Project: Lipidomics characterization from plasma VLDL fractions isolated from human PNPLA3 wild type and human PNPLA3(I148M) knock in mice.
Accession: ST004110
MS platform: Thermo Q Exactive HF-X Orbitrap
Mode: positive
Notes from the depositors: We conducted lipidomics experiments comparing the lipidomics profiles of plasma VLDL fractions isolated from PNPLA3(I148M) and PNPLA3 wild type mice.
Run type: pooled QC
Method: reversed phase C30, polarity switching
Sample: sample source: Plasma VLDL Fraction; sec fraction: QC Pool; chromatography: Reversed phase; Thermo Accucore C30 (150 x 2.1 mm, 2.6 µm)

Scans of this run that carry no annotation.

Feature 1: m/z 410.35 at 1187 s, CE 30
mz_array = np.array([50.94, 53.59, 62.95, 64.70, 65.43, 68.04, 68.11, 68.21, 70.95, 71.02, 72.17, 74.02, 77.25, 80.76, 86.43, 87.57, 88.43, 92.61, 141.50, 141.58, 170.03, 224.28, 224.29, 301.49])
intensity_array = np.array([44, 41, 46, 41, 43, 45, 42, 41, 45, 45, 40, 50, 56, 47, 41, 40, 36, 44, 43, 45, 47, 100, 91, 53])

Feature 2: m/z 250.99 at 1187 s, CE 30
mz_array = np.array([50.07, 54.59, 63.03, 68.14, 71.50, 72.23, 73.98, 74.19, 77.33, 77.35, 77.49, 91.73, 101.23, 108.59, 131.73, 141.45, 168.47, 176.73, 221.09, 221.10, 225.61])
intensity_array = np.array([20, 22, 20, 20, 19, 22, 21, 20, 20, 22, 21, 21, 19, 20, 24, 23, 22, 22, 54, 100, 27])

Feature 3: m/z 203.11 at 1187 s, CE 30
mz_array = np.array([63.00, 65.38, 65.55, 68.12, 68.27, 84.55, 88.64, 99.67, 131.14, 133.60, 144.31, 174.19])
intensity_array = np.array([80, 65, 100, 68, 84, 80, 66, 72, 70, 71, 74, 73])

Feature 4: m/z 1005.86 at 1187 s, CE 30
mz_array = np.array([71.02, 77.31, 77.43, 87.35, 106.02, 186.83, 199.11, 284.64, 301.48, 301.50, 306.85])
intensity_array = np.array([49, 44, 39, 41, 43, 40, 41, 44, 75, 100, 46])

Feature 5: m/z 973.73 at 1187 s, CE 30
mz_array = np.array([68.19, 68.24, 76.58, 80.76, 86.38, 87.00, 88.16, 91.26, 97.38, 102.10, 102.84, 104.36, 147.68, 159.00, 162.90, 220.81, 256.52, 301.50, 376.57, 379.47, 476.11, 659.99, 698.17, 709.56, 723.57, 759.91, 824.56])
intensity_array = np.array([14, 17, 16, 14, 13, 14, 13, 14, 13, 15, 17, 13, 14, 15, 14, 100, 14, 22, 15, 15, 16, 19, 15, 18, 15, 19, 16])

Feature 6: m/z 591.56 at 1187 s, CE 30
mz_array = np.array([52.26, 54.82, 63.48, 63.54, 63.58, 71.78, 71.82, 72.13, 85.39, 114.36, 122.63, 135.40, 139.75, 215.50, 220.79, 220.81, 220.82, 225.19, 301.49, 407.92, 481.83])
intensity_array = np.array([13, 13, 12, 15, 13, 14, 14, 15, 13, 16, 14, 15, 14, 12, 27, 100, 18, 15, 33, 16, 13])

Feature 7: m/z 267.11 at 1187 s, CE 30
mz_array = np.array([54.91, 62.98, 63.02, 65.47, 65.52, 65.53, 68.21, 71.09, 77.40, 80.12, 80.87, 84.59, 88.78, 92.94, 100.58, 102.09, 102.36, 108.94, 118.01, 129.42, 137.00, 140.36, 177.41, 223.15, 243.13])
intensity_array = np.array([23, 31, 21, 24, 27, 22, 28, 25, 24, 21, 28, 23, 21, 22, 24, 25, 30, 23, 22, 23, 24, 23, 24, 100, 25])

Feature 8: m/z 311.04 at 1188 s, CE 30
mz_array = np.array([60.54, 62.78, 70.92, 71.05, 84.53, 84.56, 94.11, 101.52, 102.78, 102.92, 116.27, 161.47, 215.12, 229.48, 260.99, 274.07, 301.49])
intensity_array = np.array([25, 22, 22, 29, 28, 28, 23, 24, 28, 19, 24, 24, 24, 28, 24, 23, 100])

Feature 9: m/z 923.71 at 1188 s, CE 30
mz_array = np.array([73.38, 74.11, 80.76, 87.18, 91.46, 95.83, 118.75, 141.91, 148.50, 183.85, 225.40, 225.41, 421.98, 472.53, 579.50, 633.44, 700.82])
intensity_array = np.array([66, 51, 58, 61, 53, 66, 60, 56, 52, 59, 100, 65, 60, 59, 72, 92, 64])

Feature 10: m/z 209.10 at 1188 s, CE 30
mz_array = np.array([54.24, 62.87, 62.92, 65.39, 67.98, 68.10, 70.97, 77.23, 102.16, 104.18, 107.02, 109.96, 110.67, 113.23, 113.51, 143.36, 144.20, 147.80, 153.26, 194.52, 199.73, 209.33])
intensity_array = np.array([77, 77, 73, 100, 80, 82, 93, 97, 82, 87, 71, 81, 89, 83, 80, 76, 79, 80, 89, 93, 78, 78])

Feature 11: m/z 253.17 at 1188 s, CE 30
mz_array = np.array([54.37, 56.46, 58.80, 59.33, 63.32, 68.75, 77.66, 77.92, 78.10, 103.36, 176.30, 197.43, 224.22, 224.23])
intensity_array = np.array([55, 52, 55, 57, 57, 62, 52, 56, 60, 57, 59, 61, 100, 71])

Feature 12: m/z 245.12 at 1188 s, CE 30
mz_array = np.array([50.44, 56.82, 60.76, 62.87, 65.39, 79.22, 80.07, 86.68, 91.89, 170.54, 228.24])
intensity_array = np.array([67, 57, 72, 64, 84, 70, 66, 61, 71, 100, 72])

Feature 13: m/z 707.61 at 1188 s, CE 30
mz_array = np.array([51.04, 60.05, 60.60, 62.83, 63.00, 65.36, 68.07, 77.02, 77.30, 77.47, 94.45, 140.19, 145.35, 185.66, 194.52, 223.20, 224.92, 224.93, 285.21, 311.91, 348.10, 351.59, 371.59, 452.26])
intensity_array = np.array([53, 60, 64, 62, 66, 65, 68, 62, 62, 66, 67, 88, 76, 64, 69, 63, 83, 100, 68, 69, 60, 66, 67, 69])

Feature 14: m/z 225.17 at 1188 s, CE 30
mz_array = np.array([62.57, 65.44, 65.44, 65.45, 67.26, 68.21, 68.21, 77.36, 78.67, 88.72, 112.41, 112.97, 177.74, 191.31, 197.03, 197.65, 221.68, 221.69])
intensity_array = np.array([23, 23, 24, 21, 22, 24, 30, 22, 22, 26, 21, 22, 24, 27, 26, 24, 57, 100])

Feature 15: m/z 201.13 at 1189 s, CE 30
mz_array = np.array([50.13, 50.51, 50.51, 55.27, 60.47, 62.84, 65.32, 65.41, 65.42, 70.98, 74.03, 77.28, 80.73, 80.80, 84.43, 84.46, 87.93, 114.73, 173.10, 184.50])
intensity_array = np.array([79, 81, 79, 75, 75, 81, 76, 88, 92, 96, 90, 84, 89, 81, 79, 80, 85, 88, 84, 100])

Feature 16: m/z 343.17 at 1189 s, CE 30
mz_array = np.array([52.20, 54.79, 58.13, 60.89, 62.75, 65.31, 65.32, 73.89, 74.93, 77.17, 88.81, 92.55, 102.10, 110.20, 159.68, 224.29, 225.44, 235.76, 311.09, 313.47])
intensity_array = np.array([45, 49, 46, 60, 49, 51, 74, 55, 54, 57, 51, 68, 64, 59, 56, 51, 100, 62, 51, 62])

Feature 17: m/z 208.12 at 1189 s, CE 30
mz_array = np.array([54.58, 61.00, 64.71, 65.82, 77.98, 109.90, 125.82, 142.69, 153.63, 185.75, 204.35, 208.15])
intensity_array = np.array([81, 72, 81, 66, 77, 68, 70, 79, 73, 74, 88, 100])

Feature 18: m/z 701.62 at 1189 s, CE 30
mz_array = np.array([50.95, 53.79, 55.23, 56.02, 58.49, 65.57, 70.94, 71.17, 86.48, 89.47, 96.25, 174.60, 228.06, 276.56, 301.49, 362.27, 446.52, 634.52])
intensity_array = np.array([30, 28, 28, 34, 31, 37, 37, 29, 27, 33, 35, 32, 30, 37, 100, 38, 41, 35])

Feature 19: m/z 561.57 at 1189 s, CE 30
mz_array = np.array([54.27, 54.64, 55.34, 62.86, 62.91, 62.93, 65.34, 65.45, 65.47, 68.15, 68.15, 68.17, 77.29, 77.33, 100.11, 125.39, 170.19, 213.67, 301.48, 301.49, 312.19, 351.13, 402.32, 453.77, 525.65, 551.99])
intensity_array = np.array([31, 37, 34, 39, 38, 42, 38, 41, 45, 36, 43, 40, 37, 43, 42, 35, 47, 38, 38, 100, 39, 39, 41, 37, 43, 40])

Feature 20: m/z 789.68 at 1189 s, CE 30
mz_array = np.array([58.26, 65.48, 66.91, 74.10, 85.42, 86.23, 90.44, 107.44, 125.53, 125.89, 127.37, 168.56, 177.63, 196.57, 198.50, 222.52, 222.54, 283.71, 290.04, 301.49, 346.60, 562.27, 610.51, 781.83])
intensity_array = np.array([40, 54, 40, 51, 47, 46, 47, 47, 44, 42, 43, 45, 44, 42, 42, 100, 99, 54, 40, 81, 52, 56, 53, 52])

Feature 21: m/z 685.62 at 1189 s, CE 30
mz_array = np.array([55.78, 57.39, 62.87, 62.95, 63.00, 63.82, 65.42, 65.50, 68.23, 71.09, 74.07, 76.27, 88.75, 89.02, 91.21, 97.27, 133.69, 136.87, 137.21, 149.86, 151.80, 181.86, 301.48, 301.49, 305.35, 321.27, 427.66, 672.81])
intensity_array = np.array([65, 57, 47, 47, 49, 56, 48, 62, 56, 46, 49, 50, 49, 48, 47, 49, 53, 53, 52, 50, 52, 54, 55, 100, 52, 49, 56, 60])

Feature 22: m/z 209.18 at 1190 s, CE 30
mz_array = np.array([51.82, 63.35, 65.58, 68.75, 71.60, 77.45, 82.46, 93.80, 120.40, 174.58, 183.45])
intensity_array = np.array([95, 95, 88, 90, 92, 87, 92, 100, 91, 98, 93])

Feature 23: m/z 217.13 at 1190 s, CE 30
mz_array = np.array([58.28, 60.45, 62.94, 62.95, 65.48, 66.16, 71.03, 71.06, 81.41, 95.33, 103.28, 105.89, 138.51, 150.34, 166.27])
intensity_array = np.array([97, 93, 92, 92, 90, 76, 83, 96, 96, 83, 85, 100, 82, 81, 83])

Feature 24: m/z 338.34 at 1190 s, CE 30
mz_array = np.array([54.32, 56.25, 65.37, 65.43, 66.45, 72.41, 77.28, 142.78, 150.30, 153.60, 157.21, 167.68, 208.32, 284.07, 301.48, 301.50, 311.46, 328.57])
intensity_array = np.array([48, 49, 54, 54, 48, 53, 65, 55, 70, 62, 57, 50, 52, 67, 98, 100, 52, 76])

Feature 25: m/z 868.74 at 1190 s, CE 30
mz_array = np.array([61.92, 62.82, 65.31, 68.05, 73.12, 74.01, 77.12, 84.50, 86.74, 122.68, 153.45, 165.80, 206.41, 213.77, 225.53, 246.12, 302.86, 539.26, 599.80, 709.93, 750.93])
intensity_array = np.array([40, 40, 45, 50, 43, 47, 46, 47, 44, 43, 47, 44, 42, 40, 100, 52, 50, 60, 46, 51, 53])

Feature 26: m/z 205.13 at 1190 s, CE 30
mz_array = np.array([51.24, 65.31, 65.32, 65.46, 66.85, 77.15, 78.53, 86.92, 102.44, 105.94, 107.35, 112.79, 127.08, 138.37, 138.54, 140.22, 148.52, 151.13, 155.55, 184.50])
intensity_array = np.array([71, 92, 84, 90, 83, 100, 74, 72, 81, 83, 94, 82, 84, 73, 74, 74, 73, 96, 89, 82])

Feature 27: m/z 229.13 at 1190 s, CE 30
mz_array = np.array([52.90, 55.23, 63.43, 68.65, 68.72, 71.68, 74.69, 78.00, 78.15, 79.30, 85.33, 93.17, 95.59, 100.72, 102.13, 108.27, 127.72, 133.98, 154.41, 155.64, 178.88, 210.98, 224.81])
intensity_array = np.array([54, 51, 68, 52, 52, 65, 50, 58, 60, 53, 55, 57, 56, 58, 57, 78, 49, 66, 50, 62, 60, 58, 100])

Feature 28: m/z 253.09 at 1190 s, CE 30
mz_array = np.array([54.51, 65.09, 65.43, 68.17, 78.30, 80.78, 84.52, 87.43, 105.82, 169.60, 173.10, 177.37, 224.76, 224.77, 227.67])
intensity_array = np.array([46, 54, 54, 56, 45, 59, 51, 50, 51, 57, 53, 65, 60, 100, 54])

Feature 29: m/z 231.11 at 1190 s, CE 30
mz_array = np.array([56.48, 62.91, 65.41, 65.43, 68.22, 70.63, 83.15, 87.24, 90.29, 92.01, 113.21, 141.96, 147.64, 148.18, 153.29, 168.00, 224.92, 224.94])
intensity_array = np.array([49, 44, 46, 45, 54, 56, 46, 44, 49, 44, 49, 47, 47, 45, 55, 47, 100, 97])

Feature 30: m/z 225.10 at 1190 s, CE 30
mz_array = np.array([54.19, 58.07, 62.72, 62.86, 63.67, 65.36, 79.49, 85.04, 88.28, 96.36, 104.54, 127.67, 130.05, 140.63, 151.03])
intensity_array = np.array([72, 65, 100, 67, 69, 64, 70, 69, 82, 76, 71, 66, 81, 62, 68])

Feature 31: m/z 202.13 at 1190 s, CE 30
mz_array = np.array([50.31, 50.85, 62.00, 62.78, 63.38, 64.23, 65.20, 65.28, 70.87, 78.80, 80.14, 89.44, 102.01, 129.33, 151.87, 154.16, 154.63, 162.21])
intensity_array = np.array([70, 70, 84, 77, 69, 70, 75, 84, 100, 75, 69, 90, 77, 91, 78, 78, 77, 98])

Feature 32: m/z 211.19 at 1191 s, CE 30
mz_array = np.array([57.04, 62.19, 66.01, 68.73, 90.45, 114.86, 120.49, 171.38, 196.98])
intensity_array = np.array([81, 98, 89, 100, 85, 89, 98, 85, 93])

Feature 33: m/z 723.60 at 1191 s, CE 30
mz_array = np.array([57.87, 58.93, 59.57, 62.98, 63.02, 63.06, 63.95, 74.24, 77.37, 78.50, 107.35, 128.45, 228.11, 243.67, 301.50, 303.34, 318.61, 326.96, 393.13, 685.16])
intensity_array = np.array([23, 23, 27, 22, 27, 27, 24, 29, 28, 26, 26, 26, 30, 26, 100, 28, 31, 31, 27, 31])

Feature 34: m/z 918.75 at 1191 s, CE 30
mz_array = np.array([65.48, 65.52, 68.18, 71.05, 74.11, 88.44, 92.78, 97.23, 135.13, 165.54, 167.81, 223.84, 230.14, 262.28, 267.67, 269.04, 416.88, 425.22, 559.06, 569.65, 765.80])
intensity_array = np.array([43, 31, 55, 32, 42, 36, 34, 31, 31, 34, 36, 100, 35, 33, 36, 33, 32, 33, 36, 34, 36])

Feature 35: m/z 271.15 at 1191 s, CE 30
mz_array = np.array([54.60, 61.84, 62.84, 67.43, 68.03, 68.11, 71.13, 79.51, 80.84, 97.48, 111.09, 116.38, 123.70, 197.72, 215.12, 222.90])
intensity_array = np.array([27, 30, 34, 30, 39, 37, 36, 32, 29, 34, 30, 31, 29, 30, 32, 100])

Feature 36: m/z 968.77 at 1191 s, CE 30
mz_array = np.array([67.06, 68.44, 73.44, 77.32, 78.14, 80.15, 80.78, 88.58, 121.10, 138.20, 140.56, 183.24, 217.62, 222.40, 235.49, 245.80, 253.08, 262.74, 309.83, 313.38, 315.96, 322.29, 328.64, 404.33, 404.68, 445.60, 748.39, 894.73])
intensity_array = np.array([41, 19, 21, 18, 20, 19, 19, 20, 20, 19, 20, 23, 26, 100, 21, 22, 19, 24, 21, 26, 19, 21, 21, 23, 20, 22, 25, 24])

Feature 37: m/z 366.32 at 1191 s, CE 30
mz_array = np.array([57.56, 62.53, 63.00, 63.01, 63.06, 63.37, 68.21, 68.28, 89.41, 91.70, 102.10, 102.34, 112.39, 196.87, 278.64, 293.89, 301.48, 301.50, 306.30, 356.14])
intensity_array = np.array([28, 27, 31, 33, 28, 31, 34, 35, 34, 31, 30, 27, 30, 36, 33, 31, 100, 55, 32, 34])

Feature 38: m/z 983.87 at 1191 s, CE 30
mz_array = np.array([68.17, 68.22, 69.41, 71.07, 71.14, 76.24, 80.52, 84.76, 86.66, 118.36, 221.94, 221.96, 301.49, 756.19, 756.43, 761.60, 767.26, 983.99])
intensity_array = np.array([34, 30, 31, 30, 34, 28, 29, 26, 28, 32, 100, 64, 42, 31, 32, 32, 40, 33])

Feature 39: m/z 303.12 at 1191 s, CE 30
mz_array = np.array([59.72, 59.94, 63.27, 63.46, 63.46, 68.75, 68.75, 68.77, 78.01, 172.92, 196.77, 196.78, 223.26, 262.89, 294.61])
intensity_array = np.array([26, 30, 29, 32, 33, 32, 29, 41, 36, 35, 32, 37, 100, 30, 29])

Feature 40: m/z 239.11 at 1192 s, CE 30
mz_array = np.array([50.42, 60.52, 63.55, 65.45, 66.95, 68.26, 70.84, 71.05, 128.77, 225.34])
intensity_array = np.array([37, 45, 40, 40, 37, 46, 39, 50, 39, 100])

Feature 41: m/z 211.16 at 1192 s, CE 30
mz_array = np.array([53.76, 58.14, 62.96, 65.44, 65.51, 65.59, 65.89, 68.20, 68.24, 74.03, 77.40, 77.43, 100.85, 120.24, 144.66, 151.57, 156.76])
intensity_array = np.array([79, 83, 79, 93, 93, 78, 86, 84, 94, 96, 94, 100, 86, 89, 89, 92, 99])

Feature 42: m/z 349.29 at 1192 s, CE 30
mz_array = np.array([53.44, 61.29, 61.94, 62.65, 62.79, 62.81, 65.35, 65.67, 66.90, 68.04, 68.09, 68.12, 70.91, 70.91, 71.02, 74.64, 77.33, 80.67, 97.19, 101.15, 126.96, 172.72, 212.87, 225.16, 254.86, 268.24, 276.13, 308.94])
intensity_array = np.array([45, 51, 49, 55, 47, 57, 45, 46, 53, 57, 53, 53, 62, 56, 53, 53, 55, 48, 45, 57, 61, 48, 45, 100, 45, 51, 52, 56])

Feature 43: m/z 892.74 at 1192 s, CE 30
mz_array = np.array([63.38, 74.72, 76.45, 80.56, 93.35, 98.13, 101.59, 111.71, 147.83, 161.77, 173.01, 177.60, 195.65, 301.49, 432.19, 498.96])
intensity_array = np.array([29, 23, 24, 22, 26, 21, 20, 22, 22, 24, 26, 21, 22, 100, 28, 27])

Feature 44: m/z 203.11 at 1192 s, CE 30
mz_array = np.array([54.06, 55.59, 55.78, 62.98, 63.02, 63.05, 65.58, 68.25, 68.29, 71.00, 77.48, 77.65, 78.57, 90.61, 97.32, 99.82, 171.41, 197.23, 199.20])
intensity_array = np.array([81, 57, 85, 66, 63, 59, 82, 71, 66, 100, 63, 65, 63, 59, 74, 92, 87, 86, 67])

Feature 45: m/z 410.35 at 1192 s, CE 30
mz_array = np.array([58.95, 60.48, 63.80, 65.15, 65.36, 74.04, 80.59, 80.69, 91.33, 95.97, 102.26, 114.28, 118.35, 181.63, 224.28, 247.99, 255.39, 260.44, 304.47, 337.00, 387.22])
intensity_array = np.array([29, 27, 28, 30, 29, 35, 28, 31, 31, 27, 30, 26, 30, 33, 100, 32, 30, 35, 29, 35, 34])

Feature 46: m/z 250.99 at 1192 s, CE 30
mz_array = np.array([50.83, 56.10, 56.93, 62.90, 63.02, 63.46, 65.04, 65.50, 71.04, 72.49, 73.84, 75.35, 77.16, 80.81, 84.48, 95.55, 102.10, 117.71, 216.25, 220.72, 231.35, 242.61])
intensity_array = np.array([10, 12, 9, 12, 9, 10, 9, 15, 12, 12, 10, 10, 11, 11, 11, 10, 11, 10, 12, 100, 11, 11])

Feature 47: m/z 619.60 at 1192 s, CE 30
mz_array = np.array([55.77, 56.12, 63.46, 66.03, 66.06, 66.09, 68.83, 71.64, 71.66, 71.72, 74.72, 79.13, 79.14, 83.68, 97.17, 201.77, 220.71, 220.73, 301.48, 301.50, 346.15, 438.34, 469.45])
intensity_array = np.array([12, 12, 14, 12, 11, 12, 12, 14, 13, 12, 12, 13, 14, 12, 12, 13, 100, 18, 26, 14, 13, 13, 12])

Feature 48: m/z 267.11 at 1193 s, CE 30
mz_array = np.array([53.83, 55.58, 62.56, 65.57, 65.59, 68.27, 71.11, 71.15, 71.71, 74.16, 74.35, 77.31, 89.09, 153.00, 174.60, 197.30, 223.24, 238.53])
intensity_array = np.array([23, 22, 22, 27, 30, 28, 21, 27, 26, 28, 26, 26, 25, 26, 27, 27, 100, 29])

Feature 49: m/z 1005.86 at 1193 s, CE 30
mz_array = np.array([73.77, 80.73, 92.79, 109.87, 132.52, 134.16, 168.42, 179.12, 180.96, 205.42, 212.05, 212.69, 224.05, 257.35, 292.37, 304.76, 355.03, 504.14, 783.32])
intensity_array = np.array([32, 34, 31, 30, 29, 28, 28, 34, 29, 29, 32, 33, 100, 31, 35, 34, 33, 35, 32])

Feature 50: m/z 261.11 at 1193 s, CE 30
mz_array = np.array([55.94, 59.46, 61.87, 62.86, 65.26, 67.12, 71.86, 77.22, 86.99, 88.95, 239.53])
intensity_array = np.array([84, 73, 75, 100, 80, 82, 94, 75, 84, 93, 90])

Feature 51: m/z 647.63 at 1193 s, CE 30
mz_array = np.array([51.13, 54.28, 55.43, 57.15, 58.63, 63.40, 63.40, 65.94, 81.42, 99.27, 118.16, 123.64, 132.66, 152.84, 178.36, 194.12, 203.84, 243.43, 281.46, 299.93, 301.49, 367.53, 413.02, 424.98, 447.35, 468.24, 506.66])
intensity_array = np.array([46, 50, 38, 43, 42, 45, 45, 43, 39, 43, 40, 39, 39, 42, 43, 47, 41, 50, 45, 43, 100, 42, 39, 41, 57, 39, 44])
